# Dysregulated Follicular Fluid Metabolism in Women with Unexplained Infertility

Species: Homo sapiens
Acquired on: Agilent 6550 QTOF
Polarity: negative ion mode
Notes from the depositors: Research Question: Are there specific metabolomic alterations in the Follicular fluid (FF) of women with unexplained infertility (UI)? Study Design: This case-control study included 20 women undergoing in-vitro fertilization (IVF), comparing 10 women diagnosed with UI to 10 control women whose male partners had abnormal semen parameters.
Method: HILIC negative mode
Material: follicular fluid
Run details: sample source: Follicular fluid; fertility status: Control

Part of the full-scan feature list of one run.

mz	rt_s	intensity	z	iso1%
669.002	1235	1.2e3	-	-
580.992	1235	1.2e3	-	-
805.008	1235	1.2e3	-	-
763.002	1235	1.2e3	-	-
440.977	1235	1.2e3	-	-
540.985	1235	1.2e3	-	-
718.998	1235	1.1e3	-	-
650.999	1235	1.1e3	-	-
809.003	1235	1.1e3	-	-
676.992	1235	1.1e3	-	-
953.005	1235	1.0e3	-	-
664.996	1235	1.0e3	-	-
542.195	1235	1.0e3	-	-
389.107	1235	9.6e2	-	-
430.983	1239	1.3e3	-	-
462.986	1239	1.3e3	-	-
731.002	1239	1.3e3	-	-
494.988	1239	1.3e3	-	-
520.982	1239	1.3e3	-	-
656.997	1239	1.3e3	-	-
426.990	1239	1.3e3	-	-
552.991	1239	1.3e3	-	-
610.995	1239	1.3e3	-	-
649.000	1239	1.3e3	-	-
861.010	1239	1.3e3	-	-
486.991	1239	1.2e3	-	-
512.989	1239	1.2e3	-	-
398.985	1239	1.2e3	-	-
738.999	1239	1.2e3	-	-
508.990	1239	1.2e3	-	-
560.992	1239	1.2e3	-	-
488.980	1239	1.2e3	-	-
753.002	1239	1.2e3	-	-
594.995	1239	1.2e3	-	-
652.996	1239	1.2e3	-	-
720.999	1239	1.2e3	-	-
681.000	1239	1.1e3	-	-
678.996	1239	1.1e3	-	-
604.996	1239	1.1e3	-	-
779.006	1239	1.1e3	-	-
